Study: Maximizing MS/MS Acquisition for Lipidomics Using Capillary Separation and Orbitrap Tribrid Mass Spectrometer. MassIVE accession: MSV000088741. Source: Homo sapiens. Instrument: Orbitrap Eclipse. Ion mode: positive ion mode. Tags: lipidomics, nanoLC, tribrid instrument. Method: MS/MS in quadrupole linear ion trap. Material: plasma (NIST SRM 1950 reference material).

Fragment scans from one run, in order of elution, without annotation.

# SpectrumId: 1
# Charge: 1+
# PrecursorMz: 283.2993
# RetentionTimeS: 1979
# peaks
    54.941 | 111
    88.120 | 377
    142.074 | 999
END

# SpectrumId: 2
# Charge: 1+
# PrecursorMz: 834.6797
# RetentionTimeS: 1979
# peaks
    86.058 | 57
    124.994 | 22
    146.900 | 35
    184.008 | 999
    629.712 | 28
    651.532 | 126
    775.649 | 58
END

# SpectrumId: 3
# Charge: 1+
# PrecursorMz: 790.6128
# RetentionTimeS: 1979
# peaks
    86.057 | 47
    146.979 | 22
    163.000 | 27
    184.128 | 805
    185.096 | 174
    186.005 | 146
    313.798 | 22
    314.302 | 999
    315.034 | 22
    608.564 | 20
    732.683 | 84
    774.391 | 207
END

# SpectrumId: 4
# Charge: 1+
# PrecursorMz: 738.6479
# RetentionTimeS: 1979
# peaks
    102.094 | 23
    108.979 | 28
    147.010 | 38
    184.026 | 999
    185.031 | 234
    186.119 | 77
    264.088 | 20
    313.368 | 37
    412.039 | 28
    439.287 | 22
    467.452 | 40
    508.835 | 28
    593.534 | 52
    599.518 | 169
    607.216 | 23
    616.576 | 38
    617.830 | 29
    667.480 | 38
    681.514 | 51
END

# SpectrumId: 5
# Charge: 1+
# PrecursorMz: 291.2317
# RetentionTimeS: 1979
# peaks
    57.017 | 544
    58.933 | 281
    70.994 | 143
    81.013 | 195
    82.980 | 163
    85.089 | 336
    89.035 | 108
    93.065 | 161
    95.009 | 188
    97.126 | 177
    101.092 | 110
    105.030 | 419
    107.037 | 120
    109.147 | 229
    115.090 | 132
    121.004 | 999
    123.028 | 531
    134.986 | 314
    147.097 | 167
    148.984 | 200
    151.127 | 243
    163.062 | 164
    165.172 | 114
    175.046 | 216
    178.937 | 254
    193.235 | 183
    196.974 | 320
    199.075 | 118
    203.117 | 142
    213.067 | 181
    221.253 | 157
    227.199 | 144
    231.187 | 139
    235.163 | 148
    255.166 | 297
    273.140 | 625
END

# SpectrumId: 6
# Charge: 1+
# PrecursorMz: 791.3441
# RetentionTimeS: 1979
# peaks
    124.981 | 23
    184.051 | 999
    185.187 | 23
    264.329 | 53
    314.323 | 109
    315.262 | 191
    651.745 | 27
    733.600 | 33
    775.307 | 63
END

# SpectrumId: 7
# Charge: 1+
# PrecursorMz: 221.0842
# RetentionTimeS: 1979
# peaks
    44.929 | 49
    54.972 | 24
    56.949 | 98
    66.968 | 26
    69.052 | 39
    72.951 | 222
    74.029 | 31
    75.016 | 114
    79.088 | 22
    91.082 | 204
    92.066 | 37
    93.076 | 159
    95.083 | 41
    97.082 | 27
    99.096 | 28
    105.040 | 26
    106.995 | 52
    108.947 | 47
    110.986 | 24
    121.031 | 48
    123.075 | 32
    125.053 | 21
    135.169 | 36
    139.020 | 39
    148.955 | 999
    152.937 | 31
    159.048 | 21
    166.942 | 28
    177.109 | 81
    180.841 | 20
    181.165 | 40
    195.095 | 24
    205.051 | 43
    209.042 | 95
END

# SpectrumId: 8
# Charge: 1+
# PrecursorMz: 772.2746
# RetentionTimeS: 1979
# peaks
    147.004 | 293
    149.096 | 41
    166.975 | 36
    184.013 | 390
    184.984 | 75
    221.034 | 96
    222.015 | 42
    225.062 | 88
    226.093 | 36
    227.014 | 59
    239.093 | 90
    240.102 | 57
    241.010 | 49
    295.033 | 30
    295.969 | 43
    297.063 | 40
    299.117 | 52
    299.966 | 47
    301.097 | 36
    314.284 | 535
    314.851 | 38
    315.344 | 999
    355.778 | 32
    370.256 | 31
    371.058 | 29
    383.739 | 30
    425.715 | 40
    509.968 | 108
    542.013 | 34
    570.581 | 257
    578.208 | 29
    592.593 | 535
    605.044 | 39
    651.543 | 36
    715.028 | 54
    716.550 | 252
END

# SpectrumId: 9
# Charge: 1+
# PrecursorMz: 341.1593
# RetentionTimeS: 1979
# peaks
    54.897 | 144
    56.936 | 287
    66.968 | 39
    68.969 | 42
    70.995 | 185
    73.033 | 999
    74.944 | 48
    81.036 | 74
    83.093 | 63
    85.077 | 145
    91.049 | 820
    93.044 | 36
    97.014 | 75
    99.006 | 663
    111.077 | 44
    117.030 | 21
    120.904 | 50
    140.070 | 22
    142.903 | 22
    159.066 | 22
    181.050 | 23
    215.155 | 26
    239.115 | 22
    250.219 | 28
    269.127 | 40
    281.022 | 29
    285.325 | 71
    298.984 | 25
    323.133 | 69
    324.858 | 150
    325.208 | 171
END

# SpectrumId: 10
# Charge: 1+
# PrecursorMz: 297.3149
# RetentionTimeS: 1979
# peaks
    54.988 | 220
    56.932 | 264
    69.042 | 136
    71.019 | 142
    73.050 | 238
    74.946 | 89
    81.048 | 101
    82.967 | 102
    84.999 | 80
    91.023 | 270
    92.996 | 99
    97.092 | 120
    107.042 | 47
    109.038 | 93
    121.150 | 73
    123.099 | 39
    125.091 | 50
    127.047 | 43
    133.055 | 92
    135.092 | 64
    137.094 | 47
    152.991 | 45
    185.082 | 54
    199.144 | 43
    209.219 | 61
    225.050 | 369
    226.130 | 172
    227.048 | 999
    229.041 | 163
    237.024 | 52
    265.185 | 50
    279.237 | 83
    281.136 | 83
    282.805 | 51
    283.169 | 117
    297.311 | 373
END

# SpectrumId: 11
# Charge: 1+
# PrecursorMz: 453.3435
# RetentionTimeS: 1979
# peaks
    57.001 | 96
    67.090 | 64
    68.957 | 109
    70.923 | 222
    80.955 | 114
    82.936 | 91
    92.966 | 130
    97.033 | 159
    100.125 | 140
    113.005 | 118
    125.065 | 93
    127.066 | 72
    128.096 | 72
    143.172 | 98
    149.053 | 239
    186.978 | 121
    203.246 | 77
    209.087 | 268
    210.062 | 506
    225.924 | 106
    226.226 | 160
    227.167 | 94
    257.276 | 93
    259.201 | 96
    276.825 | 82
    285.171 | 138
    294.079 | 85
    312.317 | 94
    336.198 | 298
    343.311 | 161
    389.428 | 71
    393.257 | 186
    397.165 | 109
    407.253 | 119
    435.266 | 999
    436.434 | 168
END

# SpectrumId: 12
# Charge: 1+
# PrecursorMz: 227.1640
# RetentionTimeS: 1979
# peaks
    54.906 | 999
    56.936 | 58
    68.969 | 52
    71.027 | 25
    73.005 | 171
    81.052 | 20
    82.984 | 430
    93.004 | 22
    95.047 | 41
    100.122 | 60
    109.072 | 29
    110.995 | 24
    121.061 | 35
    123.105 | 38
    139.087 | 21
    157.139 | 23
    170.965 | 23
    209.119 | 58
END

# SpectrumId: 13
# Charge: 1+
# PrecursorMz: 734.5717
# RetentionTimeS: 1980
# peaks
    74.085 | 46
    147.005 | 29
    184.020 | 999
    185.098 | 250
    186.091 | 120
    264.333 | 102
    473.339 | 20
    495.328 | 210
    551.373 | 229
    551.884 | 32
    607.578 | 252
    608.229 | 27
    612.503 | 70
    658.747 | 40
    663.559 | 120
END

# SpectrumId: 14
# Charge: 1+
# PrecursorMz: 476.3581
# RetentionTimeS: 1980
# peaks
    73.058 | 113
    91.042 | 74
    116.984 | 45
    149.084 | 568
    167.027 | 454
    221.131 | 816
    223.153 | 52
    225.000 | 898
    227.008 | 139
    239.015 | 999
    281.038 | 158
    284.987 | 66
    295.085 | 745
    299.087 | 798
    313.109 | 160
    339.224 | 23
    355.184 | 126
    369.131 | 722
    369.677 | 30
    381.286 | 259
    387.170 | 21
END

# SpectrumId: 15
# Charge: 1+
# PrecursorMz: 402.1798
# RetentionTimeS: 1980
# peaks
    70.915 | 676
    85.096 | 335
    90.961 | 313
    102.032 | 264
    120.904 | 228
    123.077 | 273
    149.113 | 999
    150.951 | 192
    166.981 | 415
    169.023 | 205
    193.024 | 211
    221.115 | 296
    222.088 | 488
    223.060 | 635
    224.207 | 271
    224.800 | 192
    225.903 | 433
    226.996 | 569
    228.102 | 699
    230.053 | 290
    240.054 | 395
    241.066 | 237
    241.931 | 366
    242.271 | 361
    284.273 | 560
    296.963 | 245
    297.880 | 319
    298.301 | 552
    300.056 | 194
    301.254 | 193
    302.091 | 812
    316.021 | 231
    349.292 | 206
    363.153 | 428
    370.419 | 191
    387.362 | 382
END

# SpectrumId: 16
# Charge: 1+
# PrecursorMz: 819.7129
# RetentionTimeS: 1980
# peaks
    86.073 | 66
    147.028 | 42
    184.035 | 999
    185.093 | 314
    186.054 | 175
    186.995 | 23
    636.580 | 39
    760.559 | 312
END

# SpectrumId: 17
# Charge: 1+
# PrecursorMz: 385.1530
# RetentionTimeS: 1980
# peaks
    73.042 | 249
    74.084 | 64
    75.025 | 45
    91.075 | 219
    93.078 | 48
    149.040 | 246
    149.895 | 51
    150.966 | 159
    161.799 | 44
    167.075 | 286
    167.983 | 61
    168.993 | 131
    221.175 | 185
    222.037 | 60
    223.050 | 341
    224.826 | 49
    225.127 | 514
    225.974 | 291
    226.897 | 999
    227.965 | 56
    228.981 | 171
    239.072 | 273
    239.967 | 113
    241.088 | 497
    246.002 | 48
    257.149 | 45
    295.060 | 65
    296.827 | 65
    297.254 | 213
    298.131 | 100
    299.044 | 235
    301.043 | 305
    309.206 | 43
    331.162 | 82
    358.890 | 100
    369.314 | 48
END

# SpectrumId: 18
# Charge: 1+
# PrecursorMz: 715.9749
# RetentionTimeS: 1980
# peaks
    183.986 | 68
    356.751 | 390
    371.687 | 68
    384.849 | 824
    396.782 | 88
    399.005 | 63
    399.786 | 328
    400.763 | 169
    426.864 | 890
    440.921 | 62
    441.751 | 391
    442.819 | 90
    468.842 | 613
    479.755 | 60
    483.762 | 313
    484.763 | 70
    495.855 | 110
    496.874 | 63
    510.090 | 59
    510.989 | 999
    514.811 | 646
    515.814 | 95
    521.775 | 87
    526.750 | 62
    527.088 | 70
    536.925 | 160
    537.841 | 103
    542.896 | 305
    551.982 | 69
    563.720 | 141
    564.045 | 107
    564.808 | 208
    578.910 | 660
    591.855 | 215
    592.292 | 69
    605.899 | 491
END

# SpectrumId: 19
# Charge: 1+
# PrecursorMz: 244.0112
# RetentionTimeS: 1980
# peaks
    54.932 | 736
    57.036 | 54
    58.008 | 28
    69.074 | 49
    73.028 | 214
    80.986 | 29
    83.101 | 999
    84.887 | 23
    88.098 | 23
    94.855 | 41
    97.047 | 25
    111.039 | 23
    111.911 | 55
    114.050 | 45
    121.039 | 28
    128.030 | 36
    129.915 | 39
    141.888 | 25
    155.059 | 22
    157.944 | 40
    159.894 | 213
    161.971 | 32
    163.094 | 31
    169.923 | 64
    184.093 | 35
    188.048 | 73
    191.069 | 21
    197.991 | 27
    213.861 | 24
    215.877 | 127
    226.176 | 56
    233.962 | 24
END

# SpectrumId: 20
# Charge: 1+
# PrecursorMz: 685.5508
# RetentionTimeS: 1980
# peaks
    72.941 | 50
    81.100 | 90
    94.994 | 37
    149.045 | 42
    184.125 | 82
    202.123 | 42
    221.091 | 39
    221.901 | 40
    225.000 | 63
    226.117 | 67
    239.082 | 64
    240.220 | 31
    255.122 | 41
    281.202 | 51
    281.998 | 53
    282.328 | 40
    284.886 | 41
    299.204 | 32
    317.161 | 50
    333.899 | 30
    340.955 | 38
    354.949 | 56
    355.294 | 31
    356.019 | 130
    359.055 | 333
    359.920 | 150
    368.395 | 35
    419.829 | 40
    429.263 | 64
    430.212 | 149
    519.893 | 55
    553.997 | 34
    570.605 | 999
    571.131 | 61
    649.644 | 40
    667.892 | 63
END

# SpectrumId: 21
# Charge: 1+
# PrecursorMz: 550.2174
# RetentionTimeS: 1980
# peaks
    148.916 | 30
    150.143 | 22
    168.125 | 27
    221.061 | 76
    221.903 | 46
    222.238 | 43
    222.971 | 76
    224.007 | 50
    225.037 | 86
    226.010 | 68
    227.000 | 55
    239.109 | 82
    240.173 | 145
    241.108 | 112
    242.062 | 49
    283.238 | 29
    283.988 | 25
    296.312 | 23
    297.198 | 21
    298.075 | 23
    298.890 | 32
    300.218 | 54
    301.100 | 58
    313.382 | 38
    355.891 | 41
    356.907 | 124
    357.330 | 29
    371.087 | 31
    372.186 | 77
    384.751 | 999
    425.763 | 30
    426.856 | 525
    441.153 | 70
    468.871 | 327
    497.282 | 105
    510.986 | 141
END

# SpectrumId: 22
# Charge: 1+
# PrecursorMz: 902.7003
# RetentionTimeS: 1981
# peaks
    82.976 | 28
    86.020 | 66
    146.990 | 26
    184.130 | 999
    453.706 | 21
    603.524 | 32
    664.188 | 22
    697.688 | 37
    719.565 | 32
    843.214 | 20
    843.655 | 113
END

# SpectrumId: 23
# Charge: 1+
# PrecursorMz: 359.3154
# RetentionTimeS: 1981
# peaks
    57.058 | 64
    66.961 | 25
    71.015 | 62
    80.976 | 67
    83.031 | 38
    91.057 | 121
    95.081 | 68
    97.046 | 46
    99.009 | 999
    100.005 | 395
    109.016 | 47
    123.128 | 39
    135.076 | 22
    147.019 | 25
    151.071 | 32
    161.095 | 34
    163.077 | 28
    171.021 | 24
    173.095 | 21
    175.073 | 25
    177.076 | 58
    189.096 | 21
    205.244 | 27
    207.134 | 62
    226.013 | 52
    238.048 | 33
    269.240 | 24
    270.223 | 120
    289.028 | 25
    341.017 | 35
    341.368 | 97
    341.756 | 20
END

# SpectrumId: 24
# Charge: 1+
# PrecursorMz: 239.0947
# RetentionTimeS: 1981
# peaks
    44.957 | 220
    57.064 | 517
    58.924 | 328
    67.966 | 108
    70.058 | 133
    71.075 | 249
    72.011 | 178
    72.944 | 598
    73.958 | 177
    81.040 | 230
    83.020 | 114
    85.037 | 119
    88.072 | 135
    92.048 | 177
    94.893 | 188
    96.921 | 164
    105.119 | 278
    106.034 | 313
    109.022 | 173
    110.135 | 196
    119.866 | 156
    122.016 | 207
    124.143 | 228
    148.898 | 152
    150.811 | 119
    156.139 | 135
    158.055 | 272
    164.137 | 123
    166.138 | 152
    183.136 | 116
    184.041 | 379
    194.053 | 227
    198.004 | 157
    208.109 | 106
    212.095 | 210
    221.918 | 999
END

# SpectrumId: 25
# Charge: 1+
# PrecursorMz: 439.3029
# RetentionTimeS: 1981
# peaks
    57.039 | 69
    102.078 | 26
    327.044 | 946
    379.235 | 47
    383.199 | 999
END

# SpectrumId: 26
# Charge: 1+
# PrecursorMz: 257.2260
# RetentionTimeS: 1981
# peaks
    54.941 | 275
    56.977 | 999
    66.973 | 181
    69.036 | 278
    70.952 | 403
    80.974 | 365
    83.057 | 370
    85.069 | 207
    89.120 | 195
    95.093 | 543
    97.052 | 238
    105.039 | 177
    107.946 | 712
    111.051 | 297
    113.016 | 222
    121.035 | 199
    122.012 | 161
    123.125 | 233
    133.092 | 437
    135.090 | 183
    136.027 | 222
    141.083 | 250
    142.118 | 292
    145.099 | 214
    155.098 | 202
    159.023 | 244
    160.957 | 218
    173.076 | 207
    183.167 | 529
    187.175 | 214
    196.986 | 337
    199.177 | 191
    201.102 | 514
    211.089 | 399
    229.204 | 298
    239.026 | 248
END

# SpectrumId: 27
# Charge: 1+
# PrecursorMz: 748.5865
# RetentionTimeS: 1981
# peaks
    86.090 | 49
    184.022 | 999
    185.098 | 109
    186.040 | 55
    385.283 | 45
    624.607 | 104
END

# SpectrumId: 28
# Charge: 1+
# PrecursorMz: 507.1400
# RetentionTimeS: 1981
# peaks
    102.059 | 45
    104.142 | 264
    111.003 | 41
    115.089 | 46
    123.028 | 999
    123.986 | 239
    169.077 | 39
    202.091 | 47
    225.251 | 44
    234.195 | 44
    242.945 | 58
    243.951 | 93
    322.084 | 37
    341.147 | 47
    353.657 | 413
    354.058 | 97
    367.413 | 49
    380.398 | 47
    381.442 | 68
    381.883 | 396
    385.311 | 41
    395.430 | 54
    396.182 | 153
    399.864 | 41
    411.310 | 37
    412.013 | 316
    412.495 | 53
    418.099 | 37
    419.265 | 39
    420.727 | 45
    423.976 | 186
    465.010 | 43
    471.237 | 43
    478.338 | 52
    490.415 | 73
    502.194 | 61
END

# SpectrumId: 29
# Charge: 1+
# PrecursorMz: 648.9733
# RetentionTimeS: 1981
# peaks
    252.273 | 94
    264.251 | 999
    282.290 | 145
    612.647 | 44
    630.663 | 128
END

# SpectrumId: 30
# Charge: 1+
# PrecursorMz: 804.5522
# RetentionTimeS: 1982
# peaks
    86.103 | 140
    146.911 | 190
    184.110 | 350
    185.052 | 74
    186.011 | 25
    313.265 | 42
    427.361 | 41
    489.283 | 29
    495.234 | 26
    551.316 | 59
    599.480 | 94
    607.387 | 36
    621.473 | 999
    680.678 | 36
    745.507 | 291
END

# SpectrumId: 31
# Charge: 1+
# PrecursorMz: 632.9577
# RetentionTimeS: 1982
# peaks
    97.082 | 61
    252.207 | 66
    253.182 | 134
    264.234 | 813
    265.181 | 999
    266.204 | 451
    282.351 | 108
    283.351 | 130
    283.754 | 35
    284.058 | 47
    354.732 | 149
    355.810 | 54
    382.696 | 294
    383.696 | 64
    384.034 | 44
    396.799 | 72
    397.955 | 84
    398.705 | 108
    424.751 | 310
    438.764 | 51
    439.478 | 69
    439.876 | 60
    440.747 | 35
    466.679 | 154
    467.042 | 198
    467.866 | 69
    480.852 | 52
    481.669 | 77
    482.001 | 92
    508.881 | 379
    509.938 | 62
    523.755 | 72
    524.056 | 85
    550.959 | 334
    582.933 | 51
    614.659 | 266
END

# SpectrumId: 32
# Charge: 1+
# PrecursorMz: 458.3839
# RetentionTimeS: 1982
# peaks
    56.906 | 70
    70.955 | 103
    74.040 | 80
    80.968 | 66
    85.020 | 40
    101.986 | 77
    106.973 | 37
    121.023 | 71
    127.044 | 999
    132.977 | 52
    135.114 | 43
    138.994 | 36
    153.068 | 273
    154.830 | 37
    164.918 | 39
    181.011 | 442
    199.079 | 189
    203.073 | 408
    221.200 | 37
    233.085 | 41
    295.899 | 42
    308.219 | 333
    315.333 | 47
    317.232 | 42
    325.215 | 43
    358.693 | 63
    369.001 | 96
    377.186 | 43
    387.194 | 52
    390.265 | 58
    397.765 | 121
    402.064 | 50
    402.435 | 111
    405.306 | 112
    423.352 | 54
    440.206 | 108
END

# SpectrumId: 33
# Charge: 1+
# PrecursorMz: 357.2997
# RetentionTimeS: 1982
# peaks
    56.922 | 229
    69.086 | 109
    73.011 | 604
    74.050 | 87
    75.036 | 196
    80.936 | 177
    83.054 | 163
    91.074 | 568
    92.129 | 63
    93.080 | 133
    95.072 | 202
    97.060 | 182
    99.048 | 123
    109.037 | 115
    110.980 | 69
    114.957 | 94
    121.096 | 203
    135.034 | 161
    137.180 | 109
    148.896 | 85
    150.965 | 82
    163.035 | 190
    191.156 | 68
    213.205 | 77
    247.153 | 198
    250.047 | 60
    255.041 | 60
    265.234 | 96
    270.781 | 52
    271.270 | 53
    283.217 | 132
    284.996 | 132
    285.769 | 64
    286.936 | 999
    297.033 | 67
    339.134 | 208
END

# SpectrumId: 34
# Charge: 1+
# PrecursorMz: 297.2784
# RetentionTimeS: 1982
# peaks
    56.980 | 238
    58.993 | 41
    66.935 | 28
    69.021 | 126
    71.096 | 115
    73.016 | 249
    73.974 | 36
    75.057 | 74
    78.976 | 28
    81.073 | 157
    83.059 | 83
    85.102 | 73
    91.033 | 258
    92.975 | 72
    95.083 | 96
    97.068 | 117
    109.100 | 42
    111.137 | 97
    121.098 | 65
    125.070 | 43
    133.088 | 28
    135.107 | 36
    149.004 | 46
    163.074 | 34
    181.081 | 39
    199.210 | 30
    213.100 | 27
    225.021 | 331
    225.815 | 51
    226.151 | 80
    227.087 | 999
    229.004 | 151
    237.203 | 28
    279.179 | 102
    280.975 | 76
    282.959 | 127
END

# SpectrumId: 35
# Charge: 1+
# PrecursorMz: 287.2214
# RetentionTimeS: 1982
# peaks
    54.980 | 346
    56.987 | 267
    68.940 | 649
    71.026 | 221
    81.017 | 264
    83.077 | 304
    95.054 | 210
    96.994 | 241
    98.974 | 999
    109.126 | 292
    119.061 | 137
    120.890 | 140
    123.088 | 321
    125.096 | 151
    135.084 | 164
    136.908 | 135
    147.014 | 158
    149.091 | 207
    155.010 | 120
    158.949 | 112
    163.129 | 392
    171.153 | 192
    172.862 | 137
    175.049 | 179
    185.150 | 118
    202.954 | 150
    209.055 | 112
    213.088 | 210
    222.918 | 116
    226.252 | 121
    227.090 | 398
    231.151 | 135
    259.125 | 131
    269.055 | 360
    270.959 | 192
    273.152 | 119
END

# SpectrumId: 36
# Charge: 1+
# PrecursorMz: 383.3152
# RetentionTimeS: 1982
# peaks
    57.019 | 158
    66.970 | 35
    68.971 | 44
    71.050 | 93
    81.082 | 54
    83.093 | 63
    85.091 | 77
    95.065 | 130
    97.087 | 51
    109.048 | 63
    111.081 | 37
    113.107 | 23
    133.040 | 24
    136.933 | 41
    163.144 | 24
    197.031 | 96
    213.140 | 70
    221.005 | 21
    245.136 | 31
    249.184 | 38
    327.101 | 999
    347.374 | 28
    355.404 | 31
    355.822 | 46
    365.193 | 58
END

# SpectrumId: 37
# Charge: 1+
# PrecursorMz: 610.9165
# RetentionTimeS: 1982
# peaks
    73.072 | 125
    122.987 | 60
    166.873 | 57
    221.129 | 173
    222.133 | 80
    239.088 | 135
    240.084 | 112
    262.192 | 100
    284.931 | 133
    286.004 | 157
    299.027 | 166
    300.036 | 84
    354.903 | 407
    355.229 | 301
    356.004 | 999
    371.887 | 91
    374.153 | 46
    384.760 | 170
    400.078 | 53
    400.847 | 89
    414.979 | 51
    416.025 | 55
    426.955 | 124
    441.847 | 85
    467.746 | 57
    468.717 | 237
    483.948 | 112
    510.728 | 198
    511.096 | 148
    514.663 | 76
    515.197 | 88
    542.654 | 77
    575.358 | 47
    575.681 | 86
    592.636 | 188
    593.162 | 66
END

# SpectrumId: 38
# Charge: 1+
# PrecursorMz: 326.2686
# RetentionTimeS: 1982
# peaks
    44.956 | 108
    58.027 | 75
    58.939 | 999
    62.085 | 223
    69.035 | 245
    71.018 | 354
    80.922 | 96
    83.020 | 84
    84.119 | 80
    84.915 | 109
    85.892 | 70
    88.080 | 605
    89.038 | 149
    95.065 | 77
    97.033 | 124
    98.957 | 106
    109.099 | 106
    117.023 | 212
    121.111 | 390
    137.122 | 68
    147.189 | 124
    152.992 | 80
    165.023 | 224
    183.060 | 503
    187.113 | 109
    192.863 | 92
    213.207 | 98
    223.847 | 85
    226.198 | 77
    242.021 | 599
    253.048 | 92
    263.260 | 92
    266.134 | 80
    268.210 | 87
    308.022 | 78
    308.369 | 87
END

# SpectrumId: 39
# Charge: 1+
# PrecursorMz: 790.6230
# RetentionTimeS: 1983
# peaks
    86.088 | 42
    184.100 | 999
    184.974 | 225
    186.002 | 96
    607.584 | 22
    731.658 | 46
    790.614 | 104
END

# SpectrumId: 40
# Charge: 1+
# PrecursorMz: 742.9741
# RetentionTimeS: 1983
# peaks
    124.934 | 51
    184.057 | 999
    223.188 | 26
    225.166 | 25
    255.133 | 31
    355.927 | 32
    382.858 | 44
    383.671 | 59
    384.136 | 30
    399.003 | 39
    428.340 | 29
    436.961 | 26
    441.960 | 32
    453.685 | 78
    454.025 | 30
    458.477 | 37
    468.707 | 97
    469.180 | 32
    482.946 | 62
    495.839 | 126
    509.759 | 37
    510.807 | 157
    520.834 | 25
    525.154 | 63
    537.611 | 108
    538.038 | 158
    551.476 | 28
    556.711 | 28
    564.924 | 27
    578.022 | 25
    619.980 | 103
    620.513 | 32
    682.874 | 39
    686.252 | 34
    700.856 | 27
    726.309 | 26
END
